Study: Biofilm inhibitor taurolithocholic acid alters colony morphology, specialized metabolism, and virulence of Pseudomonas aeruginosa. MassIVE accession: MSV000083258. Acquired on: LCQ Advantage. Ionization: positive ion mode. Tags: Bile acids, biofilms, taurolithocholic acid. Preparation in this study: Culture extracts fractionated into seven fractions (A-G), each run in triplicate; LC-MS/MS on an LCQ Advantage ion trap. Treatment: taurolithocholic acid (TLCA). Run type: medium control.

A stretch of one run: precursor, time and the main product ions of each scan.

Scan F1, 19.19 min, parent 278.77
278.78;0.119
268.43;0.134
259.97;0.219
242.34;0.136
234.43;0.068
232.50;0.142
215.45;0.060
204.64;1.000
203.46;0.112
148.89;0.642

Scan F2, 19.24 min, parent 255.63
252.86;0.286
238.57;1.000
236.83;0.097
226.47;0.090
219.00;0.185
207.87;0.071
198.88;0.146
196.72;0.068
173.16;0.081
140.35;0.073

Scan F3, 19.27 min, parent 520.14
520.09;0.457
518.56;0.355
516.09;0.328
494.02;0.201
470.76;1.000
450.31;0.247
445.84;0.341
432.18;0.235
405.01;0.245
298.02;0.256

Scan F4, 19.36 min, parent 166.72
152.49;0.860
150.97;0.103
148.59;0.458
147.64;0.114
139.02;0.143
134.74;0.224
133.47;0.264
121.41;0.234
119.88;1.000
110.24;0.195

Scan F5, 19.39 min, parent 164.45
150.61;0.480
149.65;0.075
137.16;0.164
133.59;0.184
132.69;0.531
131.13;0.440
128.81;0.328
106.75;0.134
106.00;1.000

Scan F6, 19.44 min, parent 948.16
930.37;0.298
929.10;0.396
900.53;0.858
878.05;0.943
864.97;0.525
832.64;0.547
802.09;0.696
710.50;0.705
596.11;1.000
547.94;0.308

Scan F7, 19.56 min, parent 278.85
278.69;0.081
234.87;0.106
222.46;0.047
204.54;1.000
203.28;0.141
190.09;0.030
166.61;0.198
159.68;0.043
148.80;0.596
98.84;0.084

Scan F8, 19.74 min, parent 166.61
166.27;0.434
152.50;0.874
148.62;0.271
147.41;0.211
138.82;0.387
137.67;0.140
134.57;0.417
124.61;0.160
121.04;0.281
119.84;1.000

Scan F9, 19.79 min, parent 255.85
248.82;0.192
246.70;0.268
244.72;0.228
241.18;0.188
238.80;1.000
238.00;0.410
236.96;0.229
218.55;0.377
216.49;0.212
192.97;0.306

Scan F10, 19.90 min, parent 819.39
819.43;0.309
775.34;0.203
773.91;0.292
762.19;1.000
739.13;0.257
724.48;0.399
718.92;0.815
699.03;0.219
689.92;0.210
628.25;0.550

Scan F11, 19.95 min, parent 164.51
164.76;1.000
150.52;0.282
149.70;0.286
146.58;0.251
145.74;0.513
132.66;0.499
118.86;0.170
108.80;0.125
106.41;0.124
105.68;0.374

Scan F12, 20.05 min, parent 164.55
164.69;1.000
150.58;0.469
149.90;0.304
135.84;0.213
132.69;0.239
131.60;0.140
107.29;0.114
105.83;0.210
105.21;0.145
89.83;0.133

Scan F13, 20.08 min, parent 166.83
166.91;0.392
154.27;0.092
152.43;1.000
149.43;0.074
148.42;0.352
138.79;0.242
134.60;0.841
123.03;0.143
119.83;0.379
92.67;0.052

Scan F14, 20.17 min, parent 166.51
166.60;0.397
152.55;1.000
151.52;0.243
148.60;0.692
138.89;0.221
134.67;0.665
133.60;0.082
122.68;0.093
121.04;0.284
119.96;0.515

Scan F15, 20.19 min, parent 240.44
229.28;0.127
222.86;1.000
221.62;0.125
210.84;0.079
196.46;0.064
194.24;0.030
176.73;0.107
163.58;0.467
162.80;0.256
158.77;0.062

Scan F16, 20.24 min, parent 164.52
164.86;0.594
150.50;0.071
145.74;0.078
135.82;0.161
133.49;0.245
132.74;1.000
131.63;0.091
120.51;0.101
118.83;0.072
105.67;0.316

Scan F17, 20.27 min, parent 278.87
278.78;0.179
277.24;0.103
264.61;0.087
250.74;0.111
248.75;0.182
242.17;0.312
204.61;1.000
203.71;0.158
202.00;0.126
148.90;0.425

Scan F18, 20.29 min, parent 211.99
211.82;0.230
200.28;0.100
194.70;1.000
182.95;0.119
167.76;0.134
166.82;0.436
164.72;0.153
149.88;0.136
148.76;0.846
122.82;0.100

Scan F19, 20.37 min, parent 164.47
164.62;0.181
150.58;0.526
149.76;0.382
146.09;0.424
132.90;1.000
131.49;0.390
121.49;0.325
119.79;0.138
118.71;0.159
106.70;0.191

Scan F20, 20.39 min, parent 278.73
279.08;0.443
261.16;0.148
250.49;0.096
245.51;0.273
242.92;0.192
222.07;0.279
211.70;0.085
204.54;1.000
166.80;0.264
148.84;0.532

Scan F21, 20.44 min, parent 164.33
164.36;0.883
150.50;1.000
149.63;0.314
135.42;0.123
133.51;0.389
132.69;0.913
131.48;0.345
121.77;0.391
106.85;0.214
89.64;0.179

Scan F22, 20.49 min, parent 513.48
498.54;0.090
496.18;0.362
470.05;0.099
401.35;0.102
395.53;0.204
386.86;0.068
364.93;0.163
327.84;1.000
290.06;0.417
226.78;0.201

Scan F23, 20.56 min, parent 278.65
278.92;0.081
264.20;0.091
260.71;0.090
251.29;0.046
250.55;0.132
232.75;0.038
222.68;0.119
204.53;1.000
166.86;0.091
148.82;0.424

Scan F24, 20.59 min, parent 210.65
200.31;0.073
193.92;0.106
192.72;0.253
182.85;0.121
177.74;0.107
166.80;0.105
164.74;0.120
148.86;1.000
109.84;0.076
97.62;0.097

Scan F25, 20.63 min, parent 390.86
278.64;0.617
277.73;0.031
260.31;0.153
180.61;0.034
166.68;0.517
162.90;0.043
148.89;1.000
112.65;0.033

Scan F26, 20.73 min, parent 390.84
278.66;0.723
260.49;0.191
259.67;0.049
166.68;0.465
162.93;0.035
148.91;1.000
112.46;0.052

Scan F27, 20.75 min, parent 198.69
198.76;0.303
184.55;0.837
181.82;0.229
180.83;0.285
166.69;1.000
165.55;0.185
152.72;0.156
140.80;0.149
138.88;0.123
113.79;0.361

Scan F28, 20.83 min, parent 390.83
278.64;0.776
260.38;0.127
259.43;0.021
180.54;0.045
166.66;0.455
148.90;1.000
112.60;0.043

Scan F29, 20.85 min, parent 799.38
799.75;0.281
781.28;1.000
780.22;0.406
757.46;0.079
749.96;0.210
738.90;0.328
708.89;0.127
586.32;0.378
333.10;0.078
311.76;0.102

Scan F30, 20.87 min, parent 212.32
212.67;0.265
199.58;0.090
194.69;1.000
193.43;0.266
176.16;0.055
162.38;0.065
151.73;0.139
149.13;0.130
148.48;0.173
101.82;0.063

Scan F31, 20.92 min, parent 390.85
278.66;0.709
260.48;0.165
259.53;0.028
166.66;0.506
162.87;0.039
148.90;1.000

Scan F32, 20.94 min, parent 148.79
148.62;0.284
134.47;0.205
133.22;0.023
130.74;0.083
129.69;0.038
116.48;1.000
115.05;0.022
104.76;0.059

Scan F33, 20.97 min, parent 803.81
785.50;0.079
759.19;0.305
755.24;0.200
734.86;0.084
727.45;0.113
712.92;0.086
595.36;0.768
476.66;0.083
412.91;1.000
329.56;0.483

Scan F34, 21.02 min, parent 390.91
278.66;0.840
277.75;0.024
260.58;0.155
259.67;0.051
180.60;0.028
166.70;0.409
166.06;0.038
148.90;1.000
112.29;0.053

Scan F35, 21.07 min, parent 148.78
148.72;0.313
134.46;0.366
133.01;0.055
130.91;0.065
129.57;0.058
116.54;1.000
104.78;0.028
102.64;0.031
84.57;0.034
83.75;0.065

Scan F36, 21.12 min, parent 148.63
148.66;0.258
134.40;0.293
133.51;0.027
130.57;0.062
128.71;0.024
120.79;0.068
116.55;1.000
104.74;0.052
101.80;0.089

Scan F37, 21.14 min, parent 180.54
168.65;0.028
165.50;0.080
162.58;1.000
152.10;0.042
148.65;0.119
138.49;0.210
134.86;0.111
122.48;0.082
119.92;0.033
104.85;0.047

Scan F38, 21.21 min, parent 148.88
148.64;0.386
134.48;0.509
130.96;0.069
129.54;0.072
116.50;1.000
115.30;0.027
104.65;0.030
101.67;0.140
84.50;0.024
61.75;0.024

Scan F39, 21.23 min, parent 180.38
179.99;0.204
162.56;1.000
152.74;0.229
148.34;0.132
134.62;0.122
130.36;0.035
122.83;0.165
119.69;0.110
108.81;0.045
81.04;0.060

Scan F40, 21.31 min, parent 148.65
148.58;0.312
134.38;0.373
129.73;0.118
120.68;0.054
116.52;1.000
102.79;0.022
72.69;0.042

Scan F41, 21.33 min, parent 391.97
279.73;0.040
278.69;0.633
278.00;0.026
260.37;0.239
259.44;0.023
180.54;0.038
166.71;0.495
165.99;0.039
148.89;1.000
112.45;0.028

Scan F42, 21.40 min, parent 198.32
197.96;0.437
183.71;0.482
180.75;1.000
179.67;0.273
171.00;0.220
169.98;0.250
169.00;0.117
166.85;0.194
162.67;0.207
85.76;0.103

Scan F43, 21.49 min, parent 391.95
278.64;0.975
261.48;0.030
260.53;0.240
259.76;0.082
180.54;0.035
166.65;0.524
162.88;0.030
150.03;0.042
148.90;1.000
112.60;0.023

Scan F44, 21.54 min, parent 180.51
180.15;0.566
178.87;0.103
162.66;1.000
152.95;0.370
152.11;0.164
148.85;0.317
137.82;0.357
134.92;0.092
119.75;0.096
104.47;0.165

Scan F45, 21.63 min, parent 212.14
206.06;0.061
200.55;0.101
198.48;0.092
194.61;1.000
184.95;0.130
183.78;0.129
182.83;0.035
176.41;0.240
167.81;0.057
94.73;0.055

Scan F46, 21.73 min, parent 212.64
200.54;0.252
194.69;1.000
193.82;0.098
184.86;0.091
154.67;0.183
152.83;0.275
150.80;0.233
149.62;0.088
116.40;0.101
68.91;0.084

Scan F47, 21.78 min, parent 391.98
279.68;0.042
278.68;0.898
260.39;0.281
259.75;0.024
258.74;0.027
180.55;0.042
166.67;0.559
162.99;0.057
148.91;1.000
112.23;0.024

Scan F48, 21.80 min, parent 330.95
314.35;0.064
312.71;0.209
294.91;1.000
276.78;0.042
253.83;0.026
252.34;0.083
210.78;0.097
207.87;0.028
185.85;0.038
181.96;0.036

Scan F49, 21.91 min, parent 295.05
294.84;0.480
285.50;0.052
276.95;1.000
259.01;0.053
241.11;0.098
220.55;0.145
218.91;0.053
216.73;0.072
170.70;0.060
112.79;0.061

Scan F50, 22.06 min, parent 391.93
279.72;0.043
278.66;0.830
277.68;0.041
260.39;0.220
180.60;0.040
166.68;0.562
165.68;0.031
163.00;0.042
148.91;1.000
112.33;0.039

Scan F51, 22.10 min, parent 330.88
316.62;0.036
312.76;0.193
294.99;1.000
294.23;0.113
284.81;0.051
277.14;0.044
221.83;0.029
202.75;0.085
184.73;0.044
112.56;0.037

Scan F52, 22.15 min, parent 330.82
312.64;0.301
294.93;1.000
276.95;0.067
267.03;0.037
254.93;0.061
233.31;0.099
228.39;0.064
224.84;0.067
202.37;0.044
184.90;0.107

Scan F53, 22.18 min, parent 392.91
279.69;0.654
278.67;0.474
261.36;0.124
260.44;0.149
167.64;0.256
166.69;0.402
166.04;0.063
150.93;0.049
149.94;0.414
148.93;1.000

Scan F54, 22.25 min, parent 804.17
789.22;0.054
785.72;0.125
757.68;0.498
745.91;0.100
740.58;0.139
722.89;0.054
692.29;0.142
414.07;0.090
413.04;1.000
391.79;0.081

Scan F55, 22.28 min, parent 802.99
802.71;1.000
790.85;0.619
788.68;0.320
758.05;0.201
751.15;0.416
734.30;0.361
707.99;0.287
683.74;0.718
444.18;0.557
426.47;0.318

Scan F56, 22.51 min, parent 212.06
211.89;0.937
200.55;0.570
194.65;1.000
193.60;0.339
176.65;0.468
174.36;0.273
167.88;0.221
149.54;0.367
116.73;0.335
108.89;0.348

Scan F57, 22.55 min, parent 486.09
485.98;0.302
480.45;0.464
453.82;1.000
440.68;0.141
434.33;0.386
379.02;0.337
364.26;0.142
353.40;0.347
240.01;0.491
228.88;0.200

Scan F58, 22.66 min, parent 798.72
798.93;0.544
762.14;0.624
760.10;1.000
754.08;0.337
718.08;0.419
685.02;0.393
681.83;0.308
666.43;0.494
579.41;0.793
524.02;0.438

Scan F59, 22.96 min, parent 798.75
784.46;0.615
760.62;0.272
752.62;0.300
729.62;0.630
719.30;1.000
672.39;0.334
641.05;0.437
608.94;0.317
465.44;0.637
372.84;0.645

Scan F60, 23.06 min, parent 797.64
754.10;0.195
733.77;0.107
730.69;1.000
713.13;0.306
650.14;0.123
615.29;0.122
600.93;0.274
558.64;0.289
553.24;0.649
537.24;0.106

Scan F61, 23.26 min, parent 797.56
779.71;1.000
778.14;0.035
712.91;0.715
694.49;0.264
664.08;0.268
614.47;0.196
501.65;0.182
488.76;0.041
452.55;0.152

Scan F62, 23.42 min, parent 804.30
771.69;0.208
735.75;0.217
716.03;0.120
631.31;0.080
627.93;0.145
588.03;0.124
582.28;0.121
413.90;0.304
413.02;1.000
376.85;0.087

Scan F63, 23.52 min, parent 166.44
166.72;0.335
158.75;0.199
152.60;0.567
151.26;0.235
148.58;0.464
139.07;0.361
134.63;0.496
133.62;0.194
121.05;0.259
119.86;1.000

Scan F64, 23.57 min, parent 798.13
795.06;0.971
791.83;0.560
768.68;0.492
736.37;0.568
710.93;0.498
667.11;1.000
656.39;0.903
575.54;0.378
552.25;0.767
407.86;0.416

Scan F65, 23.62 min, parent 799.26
799.50;0.876
771.64;0.332
767.04;1.000
762.16;0.456
698.10;0.352
689.31;0.339
656.56;0.520
595.67;0.485
449.03;0.404
412.21;0.820

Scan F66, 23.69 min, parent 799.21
799.12;0.814
794.86;0.585
794.20;0.286
787.73;0.470
773.73;0.670
770.83;1.000
740.16;0.340
725.52;0.359
674.02;0.371
651.33;0.427

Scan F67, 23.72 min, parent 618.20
618.17;1.000
598.98;0.781
590.34;0.195
572.66;0.195
550.88;0.646
540.05;0.216
537.44;0.224
518.06;0.317
412.16;0.788
390.47;0.360

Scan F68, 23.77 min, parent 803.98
804.22;0.165
774.18;0.202
771.82;0.079
735.32;0.159
713.19;0.032
625.35;0.034
508.98;0.028
507.16;0.108
469.07;0.039
412.99;1.000

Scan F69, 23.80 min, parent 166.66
166.67;0.169
154.58;0.078
152.49;0.909
151.33;0.205
150.36;0.025
148.91;0.324
147.95;0.364
138.52;0.033
134.62;0.557
119.86;1.000

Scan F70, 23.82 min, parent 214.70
215.02;0.771
204.64;0.469
195.92;0.464
185.59;0.889
182.68;0.568
178.76;0.702
167.63;0.666
157.55;1.000
154.90;0.437
114.61;0.609

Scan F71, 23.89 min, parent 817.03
806.05;0.593
800.49;0.633
768.02;0.800
757.26;1.000
756.08;0.169
750.04;0.603
744.74;0.156
732.78;0.370
724.48;0.331
665.80;0.368

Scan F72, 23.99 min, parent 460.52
422.45;0.609
380.40;0.879
378.27;0.251
374.29;0.399
366.47;0.446
365.55;1.000
364.31;0.443
254.72;0.965
234.56;0.356
182.99;0.293

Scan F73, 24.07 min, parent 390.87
278.62;0.696
260.56;0.135
259.81;0.098
180.62;0.031
166.66;0.486
162.88;0.032
148.89;1.000
112.64;0.028

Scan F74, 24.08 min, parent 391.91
279.70;0.044
278.59;0.975
260.37;0.310
180.51;0.030
166.68;0.665
162.94;0.039
149.76;0.022
148.90;1.000
112.38;0.028

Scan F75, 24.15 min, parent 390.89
278.65;0.725
277.53;0.028
260.38;0.245
180.69;0.068
166.68;0.599
165.91;0.021
162.94;0.056
148.91;1.000
112.58;0.032

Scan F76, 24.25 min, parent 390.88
278.63;0.759
260.37;0.172
180.51;0.033
166.64;0.645
162.91;0.047
148.89;1.000
112.65;0.042

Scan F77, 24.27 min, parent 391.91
278.61;0.860
277.10;0.023
276.22;0.025
260.35;0.233
259.49;0.035
180.44;0.061
166.66;0.493
149.92;0.035
148.91;1.000
112.56;0.022

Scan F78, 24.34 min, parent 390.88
278.63;0.709
260.43;0.172
259.60;0.021
180.67;0.034
166.67;0.582
162.98;0.036
148.91;1.000
112.53;0.031

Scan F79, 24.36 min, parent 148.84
148.53;0.360
134.42;0.375
129.66;0.038
116.57;1.000
114.56;0.037
104.87;0.021
58.60;0.022

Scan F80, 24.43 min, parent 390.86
278.66;0.668
260.44;0.213
259.55;0.027
180.54;0.054
166.68;0.510
162.91;0.044
148.89;1.000
112.59;0.048

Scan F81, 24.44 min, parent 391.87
278.68;0.811
277.79;0.030
260.31;0.208
180.62;0.047
166.68;0.440
162.87;0.036
148.92;1.000
112.47;0.047

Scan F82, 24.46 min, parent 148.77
148.91;0.136
134.36;0.447
116.53;1.000
104.76;0.024

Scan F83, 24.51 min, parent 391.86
279.57;0.047
278.65;1.000
277.82;0.034
260.50;0.232
259.59;0.037
180.60;0.057
166.63;0.539
163.03;0.057
148.91;0.980
112.57;0.037

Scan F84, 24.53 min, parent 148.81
148.70;0.259
135.40;0.024
134.35;0.467
129.62;0.039
116.58;1.000
115.79;0.077
104.78;0.079
101.67;0.040
85.66;0.048
62.77;0.029

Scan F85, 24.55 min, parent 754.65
743.75;0.294
708.69;0.375
704.48;0.261
674.52;1.000
673.38;0.444
668.66;0.302
657.24;0.742
643.06;0.483
614.89;0.752
537.61;0.366

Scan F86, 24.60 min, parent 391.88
278.67;0.876
260.44;0.237
259.48;0.042
180.53;0.042
166.66;0.436
162.90;0.040
148.89;1.000
112.55;0.048

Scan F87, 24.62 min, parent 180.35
162.71;1.000
154.76;0.104
152.88;0.066
148.81;0.104
133.80;0.149

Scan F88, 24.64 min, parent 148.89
148.76;0.261
134.40;0.294
129.68;0.041
116.56;1.000
115.74;0.100
85.51;0.027

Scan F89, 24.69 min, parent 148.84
148.72;0.381
134.53;0.301
133.81;0.032
129.93;0.056
117.47;0.036
116.53;1.000
115.85;0.029
92.84;0.046
84.72;0.049

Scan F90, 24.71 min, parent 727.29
727.14;0.907
698.96;0.695
687.44;0.733
680.49;0.361
646.53;0.690
600.84;1.000
599.81;0.351
578.42;0.303
444.49;0.343
429.69;0.347

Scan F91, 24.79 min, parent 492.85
492.99;0.454
412.26;0.330
411.59;1.000
398.55;0.850
397.28;0.395
380.61;0.342
379.84;0.727
286.14;0.588
268.53;0.961
266.81;0.584

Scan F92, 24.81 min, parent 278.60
278.75;0.053
260.90;0.049
250.23;0.020
208.78;0.029
204.49;1.000
180.89;0.024
166.64;0.146
148.86;0.435

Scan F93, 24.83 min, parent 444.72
444.60;0.359
428.88;0.444
398.73;0.268
372.32;0.311
368.81;0.403
365.56;0.434
348.98;0.416
338.14;1.000
272.56;0.543
263.67;0.435

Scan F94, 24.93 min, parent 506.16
492.25;0.336
487.35;0.705
467.41;0.621
449.29;0.295
444.24;0.457
427.07;0.620
411.10;0.748
402.06;0.550
376.79;0.330
361.64;1.000

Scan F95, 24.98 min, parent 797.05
797.11;0.865
794.46;0.304
750.99;1.000
750.28;0.265
741.99;0.136
719.38;0.329
685.14;0.142
676.64;0.481
667.63;0.518
601.01;0.435

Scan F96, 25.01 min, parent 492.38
492.58;0.435
473.95;0.376
412.57;0.892
410.98;0.604
397.64;1.000
393.53;0.397
364.22;0.402
334.31;0.381
294.89;0.547
268.65;0.786

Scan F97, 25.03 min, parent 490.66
444.83;0.162
428.39;0.164
425.00;0.712
419.34;0.175
378.49;0.804
295.91;0.173
280.53;0.254
266.61;1.000
249.05;0.141
240.79;0.170

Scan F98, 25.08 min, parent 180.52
164.96;0.121
162.64;1.000
152.76;0.100
148.53;0.457
124.76;0.124
120.48;0.170
93.60;0.052

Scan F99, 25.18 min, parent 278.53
278.91;0.162
270.76;0.587
264.36;0.315
232.29;0.107
204.66;0.285
203.98;0.205
180.04;0.125
166.66;0.299
160.98;0.122
148.77;1.000

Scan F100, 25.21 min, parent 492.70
492.76;0.323
478.59;0.291
464.01;0.275
412.12;0.740
398.21;0.346
380.86;1.000
366.01;0.331
300.49;0.320
285.80;0.308
268.69;0.329
